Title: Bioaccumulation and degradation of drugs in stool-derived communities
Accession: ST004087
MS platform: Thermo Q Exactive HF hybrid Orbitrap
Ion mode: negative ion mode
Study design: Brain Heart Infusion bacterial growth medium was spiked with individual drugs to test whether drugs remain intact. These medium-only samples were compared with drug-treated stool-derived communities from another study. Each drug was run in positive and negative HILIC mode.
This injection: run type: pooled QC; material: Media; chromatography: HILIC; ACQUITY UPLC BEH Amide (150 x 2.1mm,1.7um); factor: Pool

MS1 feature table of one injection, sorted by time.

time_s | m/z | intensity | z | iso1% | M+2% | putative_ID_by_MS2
20 | 231.932 | 4.4e6 | - | - | - |
20 | 91.003 | 3.4e6 | - | - | - |
21 | 112.985 | 9.1e6 | - | - | - |
21 | 146.938 | 2.6e6 | 1 | 2 | - |
21 | 404.840 | 2.0e6 | 1 | 14 | 78 |
21 | 217.017 | 1.7e6 | - | - | - | C8H9O5S-
24 | 429.054 | 1.1e7 | 1 | 19 | 4 |
24 | 393.278 | 1.6e6 | 1 | 22 | 28 |
24 | 307.098 | 3.5e7 | 1 | 21 | - | C19H15O4-
24 | 330.056 | 6.2e6 | 1 | 16 | - | C15H12N3O4S-
24 | 310.123 | 5.7e6 | - | - | - | tolazamide, C14H21N3O3S [M-H]-
24 | 128.035 | 1.8e6 | - | - | - |
25 | 337.093 | 3.3e7 | 1 | 17 | 2 |
25 | 327.064 | 2.8e6 | - | - | - |
25 | 256.134 | 2.6e6 | 1 | 24 | - |
25 | 253.145 | 2.1e6 | - | - | - |
25 | 309.098 | 7.2e7 | 1 | 17 | 2 |
25 | 355.104 | 1.7e7 | 1 | 18 | - |
25 | 144.045 | 1.7e7 | 1 | 9 | - | C9H6NO-
25 | 345.075 | 8.6e6 | - | - | - |
25 | 372.094 | 4.0e6 | - | - | - |
25 | 242.140 | 3.0e6 | - | - | - |
25 | 347.072 | 2.5e6 | - | - | - |
25 | 166.050 | 2.2e6 | - | - | - |
25 | 393.060 | 1.8e6 | - | - | - |
25 | 180.102 | 1.6e6 | - | - | - |
25 | 112.985 | 3.0e7 | 1 | 2 | - |
25 | 121.029 | 2.8e7 | 1 | 7 | - |
25 | 150.019 | 9.8e6 | 1 | 7 | - |
25 | 423.091 | 6.9e6 | 1 | 18 | - |
25 | 368.081 | 3.6e6 | - | - | - |
25 | 228.124 | 2.6e6 | 1 | 15 | - | C11H18NO4-
26 | 189.076 | 1.5e7 | 1 | 9 | - | C8H13O5-
26 | 158.924 | 1.4e7 | - | - | - |
26 | 187.007 | 1.3e7 | 1 | 7 | - | C7H7O4S-
26 | 195.114 | 5.6e6 | 1 | 12 | - | C10H15N2O2-
26 | 188.986 | 3.0e6 | - | - | - |
26 | 68.995 | 2.7e6 | - | - | - |
26 | 136.040 | 2.6e6 | - | - | - |
26 | 126.904 | 2.4e6 | - | - | - |
